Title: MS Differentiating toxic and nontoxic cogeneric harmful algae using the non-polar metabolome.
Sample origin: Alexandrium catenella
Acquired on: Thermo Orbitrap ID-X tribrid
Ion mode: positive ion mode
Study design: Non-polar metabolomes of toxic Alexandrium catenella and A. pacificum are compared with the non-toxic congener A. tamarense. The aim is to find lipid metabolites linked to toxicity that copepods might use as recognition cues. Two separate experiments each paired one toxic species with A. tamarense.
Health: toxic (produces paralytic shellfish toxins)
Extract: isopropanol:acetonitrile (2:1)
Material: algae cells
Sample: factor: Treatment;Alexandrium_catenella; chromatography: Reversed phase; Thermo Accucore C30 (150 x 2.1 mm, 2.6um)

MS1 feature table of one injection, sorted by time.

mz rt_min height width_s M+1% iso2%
297.326 1.41 1.0e6 3 23 -
349.237 1.44 3.9e6 3 20 -
1043.555 1.44 2.0e6 3 60 20
493.280 1.44 1.2e6 3 30 4
257.190 1.44 1.2e6 3 24 -
511.290 1.44 1.1e6 3 31 -
1038.600 1.44 5.4e5 3 55 16
239.179 1.44 4.7e5 3 - -
331.227 1.44 4.7e5 3 24 -
1053.722 1.45 8.0e5 4 61 23
629.347 1.45 5.0e5 5 40 -
692.416 1.45 2.4e6 4 44 11
354.984 1.45 1.1e6 3 7 18
664.385 1.45 8.1e5 4 44 10
637.229 1.46 7.0e5 3 36 -
542.390 1.47 4.7e5 3 23 -
525.344 1.49 5.8e5 3 34 -
718.401 1.50 3.3e6 4 39 9
506.369 1.50 1.7e6 3 29 -
536.358 1.52 2.0e6 4 37 4
724.442 1.52 7.2e5 7 43 -
467.302 1.52 5.0e5 3 30 -
752.473 1.53 5.2e5 6 61 13
530.332 1.54 4.6e6 3 29 4
163.075 1.54 1.7e6 3 9 -
535.288 1.54 1.4e6 3 31 -
365.136 1.54 1.3e6 3 26 -
343.154 1.54 1.2e6 3 24 -
351.253 1.54 9.3e5 3 20 -
558.364 1.54 7.7e5 3 33 -
440.358 1.54 5.1e5 4 26 -
512.358 1.55 6.6e5 3 34 -
267.172 1.56 7.2e5 3 - -
484.324 1.57 5.2e6 3 25 3
923.678 1.57 1.6e6 2 50 14
562.359 1.57 9.1e5 3 39 -
945.660 1.57 9.1e5 2 41 16
477.361 1.58 8.5e5 3 - -
646.326 1.58 7.9e5 3 32 -
332.331 1.60 1.1e6 3 27 -
316.321 1.61 4.1e6 3 18 -
692.416 1.61 9.4e5 4 44 -
358.201 1.61 6.3e5 3 18 -
584.356 1.62 4.7e5 3 36 -
1053.722 1.63 1.1e6 3 57 23
546.364 1.63 9.4e5 5 - -
386.290 1.64 2.8e6 3 24 3
428.337 1.64 1.0e6 3 26 -
708.411 1.64 9.0e5 2 30 -
442.353 1.64 6.2e5 3 30 -
444.308 1.65 4.2e6 3 20 -
884.594 1.65 8.3e5 3 55 12
928.621 1.65 5.4e5 3 37 13
309.206 1.65 5.3e5 3 22 -
556.406 1.65 5.1e5 3 25 -
840.568 1.66 1.4e6 3 42 12
796.542 1.67 2.0e6 3 47 11
421.233 1.67 1.3e6 3 18 -
205.086 1.68 2.9e6 3 13 -
752.516 1.68 2.7e6 3 39 10
301.141 1.68 2.7e6 3 20 -
150.027 1.68 8.3e5 3 8 -
324.217 1.68 7.3e5 4 23 -
265.144 1.68 4.8e5 3 19 -
664.463 1.69 3.8e6 3 37 7
708.489 1.69 3.6e6 3 36 8
354.984 1.69 1.9e6 3 12 21
704.516 1.69 7.1e5 3 35 -
620.437 1.69 3.6e6 3 35 6
576.374 1.69 8.1e5 4 29 -
660.489 1.70 1.3e6 3 33 -
584.356 1.71 3.3e6 3 35 5
576.410 1.71 3.2e6 3 36 5
616.463 1.71 2.5e6 3 35 6
532.384 1.71 2.3e6 3 36 6
556.348 1.72 5.2e6 3 31 4
572.437 1.72 4.8e6 3 33 7
488.358 1.72 1.8e6 4 27 -
377.269 1.72 8.6e5 3 25 -
1123.740 1.72 4.7e5 2 65 -
561.304 1.73 1.1e6 3 21 -
584.379 1.73 6.9e5 2 29 -
467.302 1.73 6.5e5 3 34 -
489.340 1.73 4.8e5 3 - -
423.332 1.74 1.1e6 3 15 -
495.333 1.74 1.0e6 3 50 -
512.416 1.74 1.0e6 3 43 10
445.314 1.74 9.9e5 3 27 -
598.395 1.74 5.8e5 5 49 -
379.305 1.75 4.7e6 3 23 -
468.389 1.75 3.5e6 3 29 5
401.287 1.75 2.1e6 3 24 -
466.410 1.75 8.6e5 3 30 -
357.261 1.76 1.9e6 3 20 -
444.332 1.76 1.7e6 3 25 -
422.384 1.76 1.4e6 3 32 -
560.379 1.76 7.1e5 5 36 -
308.280 1.77 2.4e6 3 19 -
313.235 1.77 1.0e6 3 15 -
692.416 1.80 2.7e6 8 44 11
664.385 1.80 1.2e6 12 - -
708.411 1.80 1.0e6 6 48 12
590.400 1.80 5.3e5 3 55 -
680.379 1.80 5.2e5 8 48 13
568.387 1.81 6.5e5 3 53 -
612.411 1.82 4.0e6 4 36 6
544.363 1.82 1.8e6 3 38 -
546.374 1.82 7.6e5 3 64 -
1030.688 1.82 6.4e5 4 66 19
524.361 1.83 8.3e5 3 55 -
502.348 1.83 7.5e5 4 65 -
746.526 1.83 4.8e5 3 37 -
658.474 1.84 1.6e6 3 29 8
942.636 1.84 1.4e6 3 47 16
986.662 1.84 8.2e5 4 53 16
702.500 1.84 8.1e5 3 37 -
480.335 1.84 7.0e5 4 57 -
326.378 1.84 4.9e5 3 24 -
343.332 1.84 4.8e5 5 27 -
564.390 1.84 4.8e5 4 40 -
898.610 1.85 1.8e6 4 50 14
448.291 1.85 1.1e6 3 27 7
520.384 1.85 1.1e6 3 24 -
679.276 1.85 9.8e5 3 49 9
854.584 1.86 2.3e6 3 53 13
614.447 1.86 2.2e6 3 34 7
284.331 1.86 1.0e6 3 21 -
570.421 1.87 3.4e6 3 29 5
766.531 1.88 3.3e6 4 43 11
526.395 1.88 3.0e6 3 26 4
810.558 1.88 2.9e6 3 46 12
620.437 1.88 5.8e5 3 42 -
722.505 1.89 3.3e6 4 40 9
510.400 1.89 5.1e5 4 27 -
482.369 1.90 1.7e6 3 22 -
512.356 1.90 6.9e5 3 35 -
630.479 1.90 4.7e5 3 34 -
641.188 1.91 3.8e6 3 44 11
678.479 1.91 3.8e6 3 43 5
626.426 1.91 1.9e6 3 38 6
712.442 1.91 1.8e6 6 47 10
422.348 1.91 7.0e5 3 - -
701.246 1.91 6.3e5 3 57 -
418.353 1.91 5.9e5 6 42 -
586.453 1.91 5.5e5 3 27 -
399.272 1.91 4.8e5 2 - -
466.374 1.91 4.8e5 5 41 -
534.400 1.91 4.7e5 3 35 -
634.452 1.92 3.8e6 3 33 7
542.426 1.92 7.8e5 3 24 -
590.426 1.92 3.2e6 3 34 5
546.400 1.93 2.2e6 4 34 4
647.175 1.93 1.0e6 4 43 17
438.342 1.93 9.7e5 5 35 -
360.362 1.93 7.1e5 3 22 -
1249.379 1.93 6.8e5 3 93 48
498.400 1.93 6.7e5 3 19 -
726.458 1.93 5.0e5 5 - -
666.220 1.93 4.9e5 4 54 -
607.183 1.94 3.7e6 4 41 14
685.251 1.94 1.8e6 4 46 13
391.263 1.94 1.7e6 3 33 -
625.193 1.94 1.1e6 3 41 15
402.358 1.94 8.1e5 3 24 -
642.220 1.94 7.9e5 3 34 14
454.374 1.94 5.2e5 3 25 -
556.384 1.95 2.3e6 4 34 5
502.374 1.95 1.8e6 4 32 -
760.542 1.95 7.5e5 3 42 -
486.379 1.95 5.5e5 3 34 -
716.516 1.96 1.7e6 3 34 9
458.348 1.96 1.2e6 3 27 -
394.316 1.96 1.0e6 3 19 -
595.374 1.96 6.0e5 3 37 -
414.321 1.97 2.1e6 3 27 -
456.368 1.97 7.9e5 3 33 -
470.384 1.97 5.1e5 3 27 -
442.353 1.97 4.7e5 3 35 -
672.489 1.98 3.5e6 3 34 8
325.358 1.98 9.9e5 3 28 -
628.463 1.99 4.9e6 3 31 7
590.390 2.00 1.7e6 3 41 -
840.478 2.00 6.8e5 4 70 -
908.652 2.00 4.7e5 4 - -
1001.723 2.01 1.6e6 2 51 -
672.417 2.01 5.3e5 3 - -
629.384 2.01 4.8e5 2 - -
909.655 2.01 4.8e5 3 - -
580.343 2.01 4.8e5 4 - -
979.741 2.02 2.8e6 3 61 18
963.567 2.03 4.6e6 3 112 -
648.891 2.03 4.3e6 3 15 -
820.600 2.03 1.9e6 3 42 -
652.442 2.03 1.4e6 3 38 -
630.379 2.03 1.3e6 4 41 -
570.358 2.03 1.1e6 3 40 -
864.626 2.03 8.1e5 3 45 -
517.310 2.03 6.4e5 3 40 -
1279.247 2.03 5.1e5 2 - -
595.342 2.03 4.8e5 4 - -
